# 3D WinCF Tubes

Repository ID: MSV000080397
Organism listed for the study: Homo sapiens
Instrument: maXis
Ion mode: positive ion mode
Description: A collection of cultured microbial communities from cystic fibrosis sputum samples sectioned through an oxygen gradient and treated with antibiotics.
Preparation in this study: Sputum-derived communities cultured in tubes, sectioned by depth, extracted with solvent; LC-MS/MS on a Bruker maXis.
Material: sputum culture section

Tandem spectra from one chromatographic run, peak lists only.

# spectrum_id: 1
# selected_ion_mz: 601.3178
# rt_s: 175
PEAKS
110.0661 = 0.110
116.0261 = 0.155
120.0575 = 0.202
127.0917 = 0.127
129.0986 = 0.116
138.0474 = 0.110
171.0739 = 0.239
173.1339 = 0.141
181.0962 = 0.292
182.0985 = 0.120
190.0870 = 0.120
209.0916 = 0.253
217.0770 = 0.116
217.1148 = 1.000
224.1334 = 0.116
228.1901 = 0.118
229.1159 = 0.112
245.0980 = 0.129
256.1546 = 0.143
261.1015 = 0.143
268.0109 = 0.122
275.0468 = 0.125
277.1243 = 0.118
286.1418 = 0.127
291.1531 = 0.149
318.1720 = 0.116
327.1270 = 0.125
342.1259 = 0.139
358.1946 = 0.118
380.2349 = 0.114
386.2022 = 0.163
387.9759 = 0.131
426.1998 = 0.112
430.1877 = 0.120
599.3302 = 0.114
601.3165 = 0.231
END

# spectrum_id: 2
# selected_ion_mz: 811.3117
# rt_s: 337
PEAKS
135.0012 = 0.086
161.0434 = 0.112
176.0590 = 0.088
184.0756 = 0.137
213.0600 = 0.114
245.1262 = 0.106
302.1466 = 0.082
310.0622 = 0.086
320.9903 = 0.133
328.2320 = 0.102
353.0514 = 0.088
398.7192 = 0.078
398.9455 = 0.082
409.1559 = 0.216
409.1947 = 0.092
417.8857 = 0.102
419.2848 = 0.082
424.1876 = 0.086
425.1341 = 1.000
425.2138 = 0.098
425.3101 = 0.125
426.0278 = 0.100
426.1376 = 0.467
427.1270 = 0.100
434.0041 = 0.078
504.3715 = 0.092
519.0800 = 0.080
519.9453 = 0.088
568.8412 = 0.106
605.1015 = 0.078
607.0737 = 0.102
629.1841 = 0.122
664.6586 = 0.096
732.9721 = 0.094
793.3889 = 0.163
797.4366 = 0.106
END

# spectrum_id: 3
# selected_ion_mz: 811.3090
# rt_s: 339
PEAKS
80.9365 = 0.035
176.1051 = 0.021
184.0676 = 0.050
185.0371 = 0.034
218.9116 = 0.026
223.0576 = 0.022
267.0617 = 0.022
274.2133 = 0.025
277.9989 = 0.031
284.1945 = 0.030
297.1092 = 0.026
353.2682 = 0.022
404.2358 = 0.022
409.1643 = 0.040
410.1604 = 0.027
412.1597 = 0.023
417.1709 = 0.029
425.1364 = 1.000
425.2016 = 0.025
426.1440 = 0.400
427.1361 = 0.122
428.1367 = 0.060
429.1642 = 0.023
430.4253 = 0.027
521.3380 = 0.032
549.0753 = 0.036
554.0332 = 0.022
635.3222 = 0.028
665.0329 = 0.023
697.2531 = 0.025
709.0445 = 0.025
716.8415 = 0.022
722.2003 = 0.025
733.7582 = 0.022
760.7309 = 0.024
796.3594 = 0.025
END

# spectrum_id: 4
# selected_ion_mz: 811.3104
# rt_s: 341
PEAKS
184.0675 = 0.099
209.0261 = 0.066
285.0602 = 0.043
295.1052 = 0.056
359.3888 = 0.053
388.6781 = 0.074
401.1170 = 0.056
409.1552 = 0.082
410.1660 = 0.043
413.0688 = 0.051
413.1052 = 0.038
417.9474 = 0.041
425.1346 = 1.000
426.1378 = 0.189
426.2460 = 0.038
427.1288 = 0.139
428.1334 = 0.063
444.2353 = 0.044
445.2665 = 0.067
456.8764 = 0.041
501.3902 = 0.038
521.5157 = 0.043
533.1054 = 0.042
537.0276 = 0.040
570.1041 = 0.038
577.0643 = 0.038
587.0443 = 0.046
612.3415 = 0.039
624.2983 = 0.051
678.8536 = 0.043
679.9624 = 0.044
693.2183 = 0.039
706.6229 = 0.049
750.5140 = 0.050
794.5778 = 0.040
807.5516 = 0.040
END

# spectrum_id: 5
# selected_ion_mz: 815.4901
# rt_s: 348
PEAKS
173.1812 = 0.052
176.0549 = 0.066
184.0704 = 0.386
186.0905 = 0.066
208.9884 = 0.052
261.8443 = 0.066
267.1072 = 0.069
283.1834 = 0.073
314.1447 = 0.054
327.2532 = 0.056
350.8885 = 0.061
355.1462 = 0.055
413.1086 = 0.067
413.1692 = 0.052
415.3256 = 0.052
417.0695 = 0.057
419.2390 = 1.000
420.2407 = 0.410
421.2547 = 0.104
427.2391 = 0.073
431.1390 = 0.069
437.2112 = 0.062
439.3711 = 0.056
453.1866 = 0.063
470.4225 = 0.060
516.2985 = 0.054
539.8543 = 0.052
546.7720 = 0.084
579.1521 = 0.067
584.0899 = 0.053
599.8030 = 0.052
624.2974 = 0.067
660.0084 = 0.056
716.2934 = 0.057
717.1289 = 0.063
737.4567 = 0.069
END

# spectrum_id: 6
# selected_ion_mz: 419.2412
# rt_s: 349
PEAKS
120.0804 = 0.093
145.0466 = 0.083
145.1017 = 0.105
149.0189 = 0.098
190.0901 = 0.088
192.9844 = 0.084
198.0235 = 0.112
202.1105 = 0.156
203.1191 = 0.100
207.0248 = 0.097
208.8479 = 0.088
210.0014 = 0.098
215.1808 = 0.100
219.1708 = 0.112
221.1766 = 0.093
241.0757 = 0.118
243.0768 = 0.086
257.0386 = 0.120
257.2044 = 0.097
259.0952 = 0.109
262.2243 = 0.088
263.9784 = 0.079
269.1387 = 0.083
277.2474 = 0.107
282.1410 = 0.081
285.0568 = 0.141
295.0231 = 0.114
300.9286 = 0.077
323.7783 = 0.095
333.1559 = 0.077
335.1472 = 0.077
343.1791 = 0.100
359.2154 = 0.083
402.9983 = 0.081
409.1993 = 0.102
419.2417 = 1.000
END

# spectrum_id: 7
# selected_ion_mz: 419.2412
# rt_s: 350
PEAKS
101.0149 = 0.064
105.0648 = 0.045
107.0445 = 0.069
132.0406 = 0.065
149.0167 = 0.048
149.0919 = 0.045
164.0674 = 0.053
168.0302 = 0.052
169.0987 = 0.048
176.0632 = 0.064
219.1768 = 0.045
221.1934 = 0.048
233.1511 = 0.040
254.2514 = 0.029
255.1270 = 0.032
265.2526 = 0.039
268.1288 = 0.064
270.1772 = 0.058
271.0565 = 0.047
291.0488 = 0.044
294.2795 = 0.053
315.1520 = 0.061
318.0276 = 0.055
318.1588 = 0.036
319.2056 = 0.034
321.6680 = 0.038
322.0461 = 0.051
335.9230 = 0.063
336.1927 = 0.042
337.2177 = 0.074
338.0212 = 0.048
346.1465 = 0.049
359.2156 = 0.056
371.2542 = 0.035
393.0918 = 0.043
419.2408 = 1.000
END

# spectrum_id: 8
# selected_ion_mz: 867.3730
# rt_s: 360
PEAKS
437.1918 = 0.043
453.1682 = 1.000
454.1711 = 0.319
455.1692 = 0.104
END

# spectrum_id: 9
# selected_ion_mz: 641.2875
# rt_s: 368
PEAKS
118.0781 = 0.086
119.0809 = 0.303
120.0847 = 0.081
135.0775 = 0.071
144.0618 = 0.083
162.0724 = 0.180
162.1019 = 0.070
187.1116 = 0.082
227.1716 = 0.248
228.2685 = 0.081
230.1194 = 0.099
231.0793 = 0.077
233.0739 = 0.315
242.0757 = 0.085
280.1843 = 0.070
300.1103 = 0.675
300.1874 = 0.092
301.1129 = 0.122
302.1171 = 0.103
311.2613 = 0.129
321.1331 = 0.071
367.1453 = 1.000
368.1544 = 0.146
369.1540 = 0.083
373.1713 = 0.096
434.1819 = 0.270
434.6837 = 0.213
435.1878 = 0.121
435.6957 = 0.077
436.1772 = 0.086
437.1902 = 0.299
438.1971 = 0.076
472.1706 = 0.090
485.7654 = 0.072
525.1806 = 0.097
537.1653 = 0.077
END

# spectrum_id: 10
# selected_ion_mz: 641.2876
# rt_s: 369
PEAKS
119.0832 = 0.172
161.0913 = 0.283
162.0741 = 0.385
163.0730 = 0.210
175.0435 = 0.382
224.0651 = 0.213
227.0715 = 0.233
227.1713 = 0.350
228.2713 = 0.325
230.1418 = 0.344
233.0678 = 0.427
242.0763 = 0.169
278.0980 = 0.210
300.1078 = 1.000
309.1143 = 0.220
311.2567 = 0.644
334.6920 = 0.175
367.1500 = 0.561
367.6524 = 0.207
369.1566 = 0.233
379.0964 = 0.172
433.2359 = 0.191
434.1945 = 0.490
434.6859 = 0.283
435.1809 = 0.388
437.0905 = 0.178
437.1922 = 0.701
438.1949 = 0.672
447.2449 = 0.242
456.3233 = 0.191
470.1206 = 0.213
529.1691 = 0.207
567.1780 = 0.159
582.2319 = 0.185
602.2687 = 0.159
626.4297 = 0.210
END

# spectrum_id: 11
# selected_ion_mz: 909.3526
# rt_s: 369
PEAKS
264.2687 = 0.047
276.1657 = 0.040
281.1364 = 0.044
302.3297 = 0.038
386.9236 = 0.054
387.2639 = 0.037
436.1310 = 0.057
436.7290 = 0.053
437.1932 = 1.000
438.1974 = 0.278
438.7253 = 0.037
439.1948 = 0.043
453.1526 = 0.039
456.3361 = 0.046
458.9727 = 0.041
471.1664 = 0.062
489.1560 = 0.051
491.1337 = 0.205
492.1370 = 0.055
493.1342 = 0.043
494.1204 = 0.039
494.2662 = 0.052
495.1556 = 0.115
495.2763 = 0.048
496.2367 = 0.091
497.1503 = 0.100
497.2334 = 0.068
498.1767 = 0.041
498.9263 = 0.053
499.1644 = 0.158
508.1329 = 0.041
514.2272 = 0.050
518.4551 = 0.049
628.2670 = 0.063
849.0121 = 0.050
904.4383 = 0.040
END

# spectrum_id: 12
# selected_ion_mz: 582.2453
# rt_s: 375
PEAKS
104.1030 = 0.128
126.0630 = 0.093
163.0705 = 0.130
163.1238 = 0.115
167.1060 = 0.119
167.9783 = 0.095
169.1139 = 0.101
184.0838 = 0.144
185.0696 = 0.111
191.0944 = 0.126
231.1184 = 0.115
232.9747 = 0.074
275.9841 = 0.109
288.2065 = 0.082
296.2909 = 0.089
298.9246 = 0.082
303.1185 = 0.089
337.9037 = 0.103
357.1383 = 0.082
389.3009 = 0.078
404.2478 = 0.088
430.1862 = 0.097
435.1728 = 0.089
435.2060 = 0.072
435.5088 = 0.084
437.1935 = 1.000
437.2529 = 0.074
438.1980 = 0.543
438.9587 = 0.109
439.1933 = 0.093
447.1786 = 0.150
448.1810 = 0.160
462.7452 = 0.072
489.1335 = 0.107
499.2463 = 0.076
502.1108 = 0.093
END

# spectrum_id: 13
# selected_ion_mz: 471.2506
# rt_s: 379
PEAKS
73.8755 = 0.066
91.1253 = 0.085
97.0973 = 0.066
103.0206 = 0.085
145.9937 = 0.134
157.0075 = 0.063
176.0655 = 0.058
176.9872 = 0.061
184.0648 = 0.068
194.9929 = 0.078
195.0191 = 0.066
211.9414 = 0.046
233.9618 = 0.056
269.1448 = 0.061
269.9542 = 0.047
274.1444 = 0.068
277.1543 = 0.062
287.0299 = 0.083
311.2569 = 0.134
331.9302 = 0.073
333.2345 = 0.064
351.2493 = 0.103
357.1457 = 0.063
366.2833 = 0.058
413.2055 = 0.191
413.2580 = 0.090
429.2053 = 0.053
431.0275 = 0.054
431.2155 = 1.000
431.3288 = 0.072
435.4215 = 0.076
437.9809 = 0.057
446.2604 = 0.053
447.1747 = 0.057
448.1900 = 0.054
468.4541 = 0.047
END

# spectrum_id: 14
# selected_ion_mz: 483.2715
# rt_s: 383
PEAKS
80.9420 = 0.100
81.0619 = 0.111
83.0844 = 0.090
98.9791 = 0.149
105.0606 = 0.089
108.0856 = 0.079
109.0947 = 0.317
121.0950 = 0.176
123.1119 = 0.155
126.0966 = 0.097
138.1305 = 0.087
149.1282 = 0.103
151.0082 = 0.090
153.1336 = 0.097
155.0048 = 0.138
156.0750 = 0.106
164.1106 = 0.117
173.0197 = 0.084
181.1558 = 0.084
208.1388 = 0.098
219.2072 = 0.082
220.9371 = 0.087
234.1810 = 0.081
246.0517 = 0.116
250.7953 = 0.079
297.2980 = 0.116
311.2564 = 1.000
311.3078 = 0.100
312.2573 = 0.268
313.2560 = 0.109
337.1034 = 0.082
338.9499 = 0.089
367.2583 = 0.092
380.8561 = 0.082
441.2987 = 0.082
481.3157 = 0.082
END

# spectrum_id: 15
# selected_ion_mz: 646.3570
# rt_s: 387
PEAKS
80.0838 = 0.167
101.0527 = 0.152
103.0327 = 0.154
116.0861 = 0.137
133.0931 = 0.165
162.0728 = 0.570
163.0766 = 0.205
163.1136 = 0.144
167.0648 = 0.129
169.0905 = 0.122
173.0163 = 0.119
176.0575 = 0.139
247.0533 = 0.306
252.1536 = 0.137
282.8890 = 0.111
301.1798 = 0.172
313.2719 = 1.000
314.2724 = 0.195
315.3313 = 0.127
325.1563 = 0.114
347.0412 = 0.154
349.0587 = 0.160
371.1712 = 0.175
391.0637 = 0.119
393.1815 = 0.134
393.2367 = 0.210
393.2879 = 0.185
400.1613 = 0.116
418.7516 = 0.170
432.0846 = 0.142
449.2626 = 0.114
467.2881 = 0.124
483.1309 = 0.114
483.3494 = 0.162
496.2170 = 0.134
503.0103 = 0.139
END

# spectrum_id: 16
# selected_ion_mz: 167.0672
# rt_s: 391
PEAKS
77.0328 = 0.214
79.0502 = 0.116
91.0553 = 0.072
93.0523 = 0.154
103.0471 = 0.144
107.0445 = 1.000
107.1083 = 0.053
108.0478 = 0.093
108.8849 = 0.053
112.0377 = 0.133
112.1114 = 0.044
123.0901 = 0.112
END

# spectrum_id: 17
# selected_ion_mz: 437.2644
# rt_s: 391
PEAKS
107.0433 = 0.259
107.0610 = 0.184
111.0383 = 0.107
112.9845 = 0.130
149.0578 = 0.126
167.0703 = 0.252
180.0660 = 0.109
185.0807 = 0.107
237.1107 = 0.115
242.1512 = 0.109
259.0922 = 0.115
261.0798 = 0.103
262.2535 = 0.122
274.0726 = 0.113
292.2472 = 0.128
297.1075 = 0.197
305.7064 = 0.117
317.1411 = 0.440
318.1473 = 0.158
323.1595 = 0.128
327.1111 = 0.128
333.1272 = 0.103
333.7406 = 0.122
335.1516 = 0.919
336.0907 = 0.105
336.1592 = 0.327
340.1627 = 0.111
353.1611 = 1.000
354.1630 = 0.323
355.1745 = 0.132
377.1883 = 0.147
377.2920 = 0.109
379.2057 = 0.098
384.2975 = 0.098
386.1624 = 0.100
435.1748 = 0.173
END

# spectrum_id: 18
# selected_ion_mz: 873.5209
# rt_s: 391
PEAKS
104.1032 = 0.040
174.1010 = 0.033
184.0788 = 0.033
317.1462 = 0.032
329.4006 = 0.030
334.7255 = 0.035
335.1516 = 0.081
335.2021 = 0.036
336.1625 = 0.060
353.1635 = 0.176
354.1672 = 0.070
471.1265 = 0.036
490.2451 = 0.033
505.4044 = 0.030
534.1802 = 0.030
539.2638 = 0.124
539.3383 = 0.041
542.2783 = 0.035
574.3746 = 0.034
580.1967 = 0.037
595.0621 = 0.033
595.3293 = 1.000
596.3373 = 0.434
597.3343 = 0.134
599.3141 = 0.033
604.1595 = 0.039
605.3963 = 0.040
613.3341 = 0.050
613.3900 = 0.034
614.3386 = 0.046
623.3305 = 0.037
720.3759 = 0.039
748.1908 = 0.039
817.1894 = 0.034
828.1305 = 0.032
870.7449 = 0.033
END

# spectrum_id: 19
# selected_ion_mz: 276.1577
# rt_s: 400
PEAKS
107.0627 = 0.130
115.0496 = 0.182
119.0411 = 0.161
121.0931 = 0.139
127.0402 = 0.260
141.0639 = 0.114
145.0727 = 0.112
146.0632 = 0.155
149.0202 = 0.186
160.0751 = 0.197
162.1021 = 0.128
176.9686 = 0.117
179.0905 = 0.121
186.0863 = 0.307
187.0869 = 0.128
188.9185 = 0.128
191.0835 = 0.177
192.0924 = 0.146
200.1071 = 0.152
202.1238 = 0.188
203.0904 = 0.175
203.1272 = 0.390
204.1286 = 0.137
216.0912 = 0.112
218.1120 = 0.220
220.0970 = 0.112
221.1081 = 0.121
234.1441 = 0.126
244.1343 = 0.157
246.1091 = 0.188
258.9859 = 0.114
260.1247 = 1.000
260.2029 = 0.161
261.1339 = 0.381
262.1335 = 0.164
276.1589 = 0.433
END

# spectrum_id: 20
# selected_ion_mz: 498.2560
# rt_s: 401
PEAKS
86.1029 = 0.176
98.9810 = 0.178
119.0782 = 0.135
124.9364 = 0.122
133.0771 = 0.104
142.9971 = 0.144
156.1890 = 0.118
167.9808 = 0.111
172.1284 = 0.100
176.9898 = 0.109
181.8894 = 0.104
184.0701 = 0.787
185.0721 = 0.116
188.0343 = 0.153
193.0945 = 0.113
202.0803 = 0.135
206.0901 = 0.107
210.1797 = 0.127
219.1115 = 0.162
228.9745 = 0.100
235.2100 = 0.164
236.1224 = 0.107
236.7704 = 0.162
279.1566 = 0.153
291.1200 = 0.127
306.1923 = 0.122
320.2036 = 0.102
325.2746 = 0.184
327.2674 = 0.138
336.3285 = 0.162
348.8803 = 0.129
371.1651 = 0.133
437.2018 = 1.000
438.2058 = 0.549
455.2171 = 0.158
498.2571 = 0.169
END

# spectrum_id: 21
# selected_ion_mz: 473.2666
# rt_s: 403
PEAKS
99.0859 = 0.037
120.9605 = 0.052
132.9808 = 0.031
140.0646 = 0.028
145.9936 = 0.088
146.0128 = 0.028
149.0649 = 0.027
151.0104 = 0.039
153.0522 = 0.060
164.0063 = 0.040
167.0378 = 0.044
168.0385 = 0.048
176.9939 = 0.037
194.1096 = 0.029
195.0005 = 0.054
196.1033 = 0.042
205.0556 = 0.030
227.2453 = 0.029
295.0090 = 0.031
308.9395 = 0.028
313.2724 = 0.170
331.1881 = 0.034
332.1784 = 0.029
335.2502 = 0.033
353.2720 = 0.049
387.1387 = 0.037
411.1817 = 0.031
413.2660 = 0.034
415.2233 = 0.188
432.1961 = 0.029
433.1330 = 0.036
433.2330 = 1.000
434.2328 = 0.101
458.2532 = 0.036
467.2180 = 0.049
468.2217 = 0.031
END

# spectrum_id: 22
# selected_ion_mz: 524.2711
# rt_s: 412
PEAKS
86.0901 = 0.126
104.1057 = 0.211
104.1234 = 0.096
105.1075 = 0.096
121.0648 = 0.096
124.9324 = 0.094
124.9963 = 0.124
167.8651 = 0.101
167.9761 = 0.371
184.0711 = 1.000
185.0696 = 0.099
185.9890 = 0.110
198.9757 = 0.107
206.1561 = 0.075
209.0777 = 0.108
211.0888 = 0.105
234.9909 = 0.117
250.9842 = 0.082
258.1041 = 0.110
266.1240 = 0.083
266.2505 = 0.091
279.1272 = 0.108
279.1870 = 0.115
331.2031 = 0.096
337.1955 = 0.075
339.2951 = 0.128
340.2797 = 0.076
431.1849 = 0.075
441.2360 = 0.080
463.2161 = 0.799
464.2188 = 0.137
480.3262 = 0.094
481.2247 = 0.076
481.2808 = 0.197
504.3596 = 0.163
524.2695 = 0.355
END

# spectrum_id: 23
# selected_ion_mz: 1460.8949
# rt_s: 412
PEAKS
252.1445 = 0.074
335.7552 = 0.069
357.2062 = 0.116
399.9193 = 0.107
420.6785 = 0.128
442.2346 = 0.080
451.4706 = 0.084
480.3115 = 0.227
481.3395 = 0.114
496.5056 = 0.078
502.2931 = 1.000
502.3627 = 0.187
503.2953 = 0.545
504.3022 = 0.080
504.5730 = 0.097
505.2877 = 0.126
507.2691 = 0.152
514.2053 = 0.080
524.2837 = 0.082
613.4632 = 0.076
738.4889 = 0.088
755.4992 = 0.107
756.5486 = 0.074
759.6574 = 0.133
766.2407 = 0.097
942.5429 = 0.091
959.6035 = 0.078
981.5934 = 0.257
982.5776 = 0.276
982.6229 = 0.215
983.5955 = 0.124
985.7590 = 0.076
1025.5848 = 0.084
1245.2550 = 0.078
1310.0219 = 0.118
1457.6263 = 0.084
END

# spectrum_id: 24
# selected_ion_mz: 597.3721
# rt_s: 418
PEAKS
121.8313 = 0.118
124.0797 = 0.189
138.0624 = 0.139
147.0763 = 0.121
177.1034 = 0.142
184.0727 = 0.289
197.1232 = 0.147
221.0281 = 0.131
221.0725 = 0.144
229.9862 = 0.126
256.0318 = 0.131
273.1017 = 0.144
279.1930 = 0.150
280.1437 = 0.270
294.1647 = 0.349
295.2136 = 0.126
298.1635 = 0.157
322.1973 = 0.527
323.2063 = 0.134
326.2214 = 0.168
327.2347 = 0.134
332.1725 = 0.155
339.2970 = 0.136
340.2900 = 0.247
351.9910 = 0.163
353.1480 = 0.147
364.8955 = 0.121
371.3027 = 0.134
375.2200 = 0.129
439.1329 = 0.186
458.2569 = 0.134
491.0932 = 0.123
535.2677 = 0.160
540.2507 = 0.142
579.3694 = 0.231
597.3677 = 1.000
END

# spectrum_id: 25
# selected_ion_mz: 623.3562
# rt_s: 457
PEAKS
101.0669 = 0.093
115.0892 = 0.113
140.1008 = 0.073
146.1020 = 0.090
164.1030 = 0.094
184.0733 = 0.172
221.9163 = 0.079
222.1385 = 0.078
225.1290 = 0.073
246.8601 = 0.078
254.1657 = 0.113
282.3248 = 0.110
291.1640 = 0.073
293.1245 = 0.094
293.1687 = 0.120
293.2130 = 0.104
294.1703 = 0.082
315.9959 = 0.090
323.1706 = 0.087
327.1962 = 0.078
337.1081 = 0.082
338.3428 = 0.079
350.1707 = 0.122
361.8387 = 0.073
369.3338 = 0.079
376.9250 = 0.075
396.1441 = 0.082
447.2990 = 0.100
454.1908 = 0.078
472.2487 = 0.076
491.4384 = 0.097
532.5547 = 0.082
565.3298 = 0.084
572.3181 = 0.097
621.4662 = 0.105
623.3572 = 1.000
END

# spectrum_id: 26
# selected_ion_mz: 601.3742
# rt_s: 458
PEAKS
101.0589 = 0.115
107.0443 = 0.157
120.0601 = 0.215
124.9341 = 0.134
149.0562 = 0.143
155.0634 = 0.112
161.0740 = 0.192
162.1759 = 0.169
163.1075 = 0.600
203.1333 = 0.124
205.1186 = 0.211
213.0488 = 0.105
219.1705 = 0.166
243.2845 = 0.145
267.1213 = 0.871
268.1259 = 0.246
268.1645 = 0.105
282.1044 = 0.119
282.1979 = 0.162
293.1687 = 0.136
323.1846 = 1.000
324.1890 = 0.155
325.1938 = 0.150
336.1926 = 0.103
343.2307 = 0.169
370.2933 = 0.124
410.1973 = 0.150
415.1789 = 0.227
416.1653 = 0.131
433.1811 = 0.169
471.2461 = 0.124
472.2430 = 0.110
472.3870 = 0.105
527.3066 = 0.108
528.3024 = 0.225
584.3647 = 0.110
END

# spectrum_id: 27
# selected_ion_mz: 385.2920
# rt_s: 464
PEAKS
79.0466 = 0.086
91.0476 = 0.143
93.0599 = 0.143
100.0879 = 0.088
109.0659 = 0.174
125.0518 = 0.130
135.0509 = 0.153
138.1282 = 0.111
153.0500 = 0.248
166.8570 = 0.065
177.0166 = 0.082
181.0436 = 0.418
183.0578 = 0.126
188.9845 = 0.065
198.1270 = 0.055
199.0599 = 0.162
209.1180 = 0.109
214.8602 = 0.090
242.1385 = 0.069
246.2389 = 0.095
264.2626 = 0.084
267.2635 = 0.088
269.2039 = 0.120
283.9268 = 0.105
285.7351 = 0.122
290.7333 = 0.118
309.0938 = 0.132
321.3113 = 0.116
324.3246 = 0.401
325.3294 = 0.107
326.3336 = 0.076
337.2137 = 0.118
343.7353 = 0.061
376.1958 = 0.069
379.2208 = 0.074
385.2899 = 1.000
END

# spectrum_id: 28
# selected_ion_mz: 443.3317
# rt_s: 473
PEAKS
85.0584 = 0.106
107.0854 = 0.088
118.0801 = 0.086
125.0965 = 0.134
133.0542 = 0.079
150.1177 = 0.085
151.0105 = 0.074
157.0922 = 0.097
163.0959 = 0.056
169.0802 = 0.108
176.9529 = 0.081
183.1168 = 0.081
184.0406 = 0.067
185.0425 = 0.111
185.0749 = 0.076
188.1053 = 0.099
192.0739 = 0.088
197.0789 = 0.088
203.1132 = 0.088
210.1107 = 0.116
214.1088 = 0.092
235.1735 = 0.116
255.0915 = 0.067
264.2655 = 0.099
282.2742 = 0.055
302.2365 = 0.072
308.2622 = 0.086
312.1273 = 0.072
317.0528 = 0.079
322.9915 = 0.076
329.2953 = 0.074
340.3196 = 0.055
357.1908 = 0.085
377.2912 = 0.109
399.2077 = 0.072
443.3330 = 1.000
END

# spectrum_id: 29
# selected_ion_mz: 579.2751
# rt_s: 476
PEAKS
119.0824 = 0.075
131.0826 = 0.065
132.0974 = 0.088
164.0212 = 0.067
169.0957 = 0.083
184.0675 = 0.079
193.9988 = 0.083
199.1016 = 0.076
233.0777 = 0.091
234.0803 = 0.070
249.1104 = 0.061
261.1723 = 0.075
273.1183 = 0.070
293.1307 = 0.067
367.9819 = 0.061
373.2246 = 0.066
375.2319 = 0.074
377.2639 = 0.065
380.2545 = 0.078
399.3108 = 0.086
407.1784 = 0.074
414.9892 = 0.071
417.2682 = 0.063
421.8162 = 0.063
433.2464 = 0.061
436.2597 = 0.066
445.1649 = 0.076
459.2707 = 0.071
460.2629 = 0.060
460.2871 = 0.084
480.3473 = 0.087
508.1328 = 0.084
518.3826 = 0.065
519.2888 = 0.220
561.2646 = 0.111
579.2744 = 1.000
END

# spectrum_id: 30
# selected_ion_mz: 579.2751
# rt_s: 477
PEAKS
83.0444 = 0.108
107.9594 = 0.095
121.0997 = 0.092
123.1075 = 0.075
132.0997 = 0.081
135.0058 = 0.075
140.0646 = 0.084
149.0625 = 0.081
153.0990 = 0.086
184.0676 = 0.104
187.0761 = 0.078
195.9669 = 0.078
219.0969 = 0.080
223.0427 = 0.080
229.1823 = 0.096
233.0748 = 0.077
262.1467 = 0.093
268.1120 = 0.108
270.1535 = 0.105
293.1274 = 0.074
296.3045 = 0.077
347.1932 = 0.078
348.1902 = 0.098
355.2698 = 0.083
377.2487 = 0.110
428.2628 = 0.119
434.2650 = 0.074
459.2888 = 0.078
460.2598 = 0.074
463.2180 = 0.081
467.1784 = 0.081
548.3860 = 0.090
561.2661 = 0.084
562.2713 = 0.194
577.3522 = 0.086
579.2756 = 1.000
END

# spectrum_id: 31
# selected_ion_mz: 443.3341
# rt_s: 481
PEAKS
90.0469 = 0.104
95.0805 = 0.109
107.0834 = 0.064
110.0662 = 0.092
129.0875 = 0.108
136.9368 = 0.108
137.1276 = 0.111
149.1284 = 0.100
153.0941 = 0.106
159.1094 = 0.081
161.0561 = 0.119
181.0862 = 0.102
188.0639 = 0.083
201.0278 = 0.102
207.1447 = 0.081
208.0928 = 0.100
222.0819 = 0.089
223.2180 = 0.062
227.0447 = 0.066
235.1614 = 0.089
238.0418 = 0.066
242.1569 = 0.087
282.2777 = 0.079
283.2504 = 0.070
288.9631 = 0.076
295.8053 = 0.091
313.2946 = 0.070
324.3578 = 0.092
325.2534 = 0.094
329.2738 = 0.077
335.1647 = 0.193
342.3360 = 0.074
381.8535 = 0.089
388.2389 = 0.098
439.4546 = 0.119
443.3351 = 1.000
END

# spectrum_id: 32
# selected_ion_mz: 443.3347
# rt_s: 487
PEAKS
95.0816 = 0.211
129.0694 = 0.130
146.0538 = 0.090
149.0164 = 0.062
162.0491 = 0.066
163.0020 = 0.098
165.0566 = 0.064
167.0393 = 0.066
169.9577 = 0.102
171.1103 = 0.098
183.0926 = 0.079
184.0734 = 0.073
193.0228 = 0.107
201.1575 = 0.105
224.0860 = 0.090
230.1856 = 0.092
249.1827 = 0.073
263.1326 = 0.122
264.2689 = 0.073
269.9706 = 0.081
296.1746 = 0.105
302.2263 = 0.073
314.1431 = 0.081
317.1485 = 0.070
335.1833 = 0.111
339.1802 = 0.075
344.8010 = 0.098
353.1786 = 0.058
388.2334 = 0.094
393.9507 = 0.088
419.1263 = 0.088
434.5013 = 0.049
439.1754 = 0.045
440.4886 = 0.075
443.3351 = 1.000
END

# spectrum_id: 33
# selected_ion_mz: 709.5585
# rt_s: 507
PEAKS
78.0616 = 0.074
90.9718 = 0.055
157.1098 = 0.054
184.0716 = 0.182
201.1689 = 0.069
234.0198 = 0.056
238.1186 = 0.057
245.1483 = 0.060
255.2061 = 0.069
257.1915 = 0.069
281.0948 = 0.063
290.1742 = 0.063
297.9667 = 0.068
314.6967 = 0.058
319.0455 = 0.063
349.2560 = 0.071
350.2211 = 0.066
353.2668 = 0.869
353.3104 = 0.061
354.2709 = 0.254
355.2779 = 0.074
355.3264 = 0.059
377.2568 = 0.055
379.2814 = 1.000
379.3498 = 0.064
380.2775 = 0.152
381.2923 = 0.104
384.2308 = 0.071
385.2368 = 0.068
416.2137 = 0.061
429.2841 = 0.060
503.5197 = 0.063
565.5446 = 0.086
569.4656 = 0.058
603.3431 = 0.060
707.3928 = 0.127
END

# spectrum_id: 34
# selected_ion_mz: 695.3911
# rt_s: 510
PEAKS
141.0544 = 0.071
145.1014 = 0.098
183.0634 = 0.094
184.0679 = 0.084
206.1786 = 0.087
215.1396 = 0.072
219.1792 = 0.074
236.0979 = 0.118
249.2295 = 0.081
291.1125 = 0.089
306.1784 = 0.080
307.2576 = 0.071
311.1971 = 0.106
323.1448 = 0.072
323.1841 = 0.078
333.1480 = 0.077
346.2564 = 0.106
360.2250 = 0.112
361.1802 = 0.091
377.2600 = 0.081
399.2272 = 0.068
401.1917 = 0.074
407.2305 = 0.086
409.2950 = 0.078
418.2431 = 0.077
450.2162 = 0.083
489.3111 = 0.069
491.2830 = 0.081
521.3239 = 0.075
546.3580 = 0.072
550.3286 = 0.069
567.2017 = 0.091
676.3527 = 0.092
691.5690 = 0.074
693.3768 = 0.081
695.3900 = 1.000
END

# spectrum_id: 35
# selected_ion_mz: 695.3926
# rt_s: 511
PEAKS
110.0621 = 0.060
149.1310 = 0.054
167.0959 = 0.070
169.7971 = 0.086
184.0697 = 0.078
238.1001 = 0.058
260.1712 = 0.065
265.2620 = 0.070
275.1296 = 0.071
282.0908 = 0.066
284.1043 = 0.069
312.1143 = 0.075
320.1471 = 0.086
323.1739 = 0.061
328.3800 = 0.061
331.1523 = 0.080
377.1525 = 0.061
392.3231 = 0.064
394.3377 = 0.067
399.7444 = 0.078
405.3039 = 0.058
408.2145 = 0.071
411.0388 = 0.082
424.1061 = 0.057
424.3349 = 0.065
439.2339 = 0.080
477.2336 = 0.058
489.2811 = 0.065
575.9184 = 0.061
619.4547 = 0.065
631.4755 = 0.067
676.4106 = 0.061
684.7338 = 0.058
692.4908 = 0.071
693.3668 = 0.066
695.3912 = 1.000
END

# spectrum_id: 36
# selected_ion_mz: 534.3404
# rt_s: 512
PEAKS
121.0605 = 0.043
127.1323 = 0.034
155.1426 = 0.034
161.0991 = 0.034
167.0625 = 0.035
205.0786 = 0.037
210.0734 = 0.035
213.0740 = 0.107
222.1073 = 0.073
227.1947 = 0.037
232.1776 = 0.037
237.2850 = 0.037
238.0971 = 0.034
245.1452 = 0.041
249.1139 = 0.038
267.1216 = 0.039
269.1321 = 0.039
270.1178 = 0.036
278.2246 = 0.047
305.1745 = 0.040
307.1153 = 0.036
339.2244 = 0.037
348.1424 = 0.040
349.6648 = 0.054
350.6729 = 0.082
355.1878 = 0.050
376.1457 = 0.037
393.8090 = 0.045
398.2039 = 0.047
422.2154 = 0.305
423.2148 = 0.128
476.3092 = 0.034
477.3075 = 0.035
479.3073 = 0.037
491.2354 = 0.040
534.3411 = 1.000
END

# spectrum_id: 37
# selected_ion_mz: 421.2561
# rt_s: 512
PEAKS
82.0673 = 0.094
97.0367 = 0.148
98.9772 = 0.096
99.0366 = 0.292
115.9513 = 0.144
125.0518 = 0.107
128.1024 = 0.135
131.0873 = 0.107
133.1002 = 0.126
140.0695 = 0.111
149.0190 = 0.105
153.0515 = 0.490
153.0746 = 0.131
155.0633 = 0.148
171.1373 = 0.218
172.1365 = 0.126
173.0663 = 0.170
204.1431 = 0.094
218.0128 = 0.135
220.0309 = 0.120
222.1105 = 0.155
232.0686 = 0.087
236.0923 = 0.118
243.1170 = 0.142
252.1224 = 0.113
253.0765 = 0.122
263.1586 = 0.098
283.2606 = 0.118
291.1130 = 0.102
306.1789 = 0.115
309.1301 = 0.292
326.3013 = 0.139
361.2488 = 0.107
362.2432 = 0.107
419.2120 = 0.096
421.2545 = 1.000
END

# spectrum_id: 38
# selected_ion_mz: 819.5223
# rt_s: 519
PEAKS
57.9786 = 0.029
69.0214 = 0.031
123.1538 = 0.031
146.9754 = 0.034
159.0743 = 0.032
171.0619 = 0.045
171.0921 = 0.034
184.0712 = 1.000
184.0980 = 0.030
185.0738 = 0.181
186.0728 = 0.057
204.0066 = 0.028
219.0911 = 0.029
228.1333 = 0.031
248.1232 = 0.032
314.1571 = 0.031
341.1563 = 0.027
348.9475 = 0.029
364.2850 = 0.036
382.8719 = 0.028
396.7927 = 0.029
421.2554 = 0.916
421.3210 = 0.048
422.2582 = 0.268
423.2662 = 0.066
424.2696 = 0.033
434.8951 = 0.030
461.2826 = 0.040
478.2935 = 0.028
503.3231 = 0.029
504.3315 = 0.073
507.2911 = 0.057
675.6297 = 0.057
762.5798 = 0.028
781.6913 = 0.049
816.7138 = 0.041
END

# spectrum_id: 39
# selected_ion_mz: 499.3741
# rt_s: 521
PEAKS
86.0956 = 0.139
97.0229 = 0.198
101.0667 = 0.310
107.0437 = 0.255
121.0975 = 0.143
133.0601 = 0.275
135.1121 = 0.136
162.0516 = 0.185
164.1206 = 0.143
179.0987 = 0.136
181.1177 = 0.387
184.0676 = 0.151
189.0896 = 0.132
190.1227 = 0.275
191.1261 = 0.212
197.0747 = 0.228
208.1361 = 0.442
209.1280 = 0.285
216.0926 = 0.181
218.1132 = 0.244
234.1101 = 0.409
235.1095 = 0.145
235.1339 = 0.149
236.1241 = 1.000
237.1285 = 0.187
240.0980 = 0.141
247.1035 = 0.151
247.2441 = 0.132
252.1230 = 0.136
254.1360 = 0.424
255.1392 = 0.212
273.1514 = 0.132
308.1842 = 0.198
328.2141 = 0.244
386.2633 = 0.139
390.1867 = 0.387
END

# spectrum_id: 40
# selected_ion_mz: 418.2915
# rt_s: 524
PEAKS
81.0295 = 0.182
81.0635 = 0.156
92.0518 = 0.119
97.0248 = 0.126
97.0598 = 0.111
98.0615 = 0.167
99.0265 = 0.139
107.0463 = 0.167
109.0590 = 0.124
125.0562 = 0.705
126.0830 = 0.161
127.0572 = 0.152
135.0387 = 0.161
137.0530 = 0.119
137.0926 = 0.121
153.0511 = 1.000
154.0523 = 0.111
171.0621 = 0.423
181.1127 = 0.145
184.0728 = 0.126
197.0732 = 0.147
198.1097 = 0.132
206.1101 = 0.117
210.1048 = 0.161
224.1841 = 0.152
227.1221 = 0.135
249.1155 = 0.124
274.1213 = 0.106
283.0662 = 0.187
283.1866 = 0.124
306.1670 = 0.469
307.1706 = 0.132
309.1324 = 0.169
387.2638 = 0.139
416.2760 = 0.158
418.2916 = 0.854
END
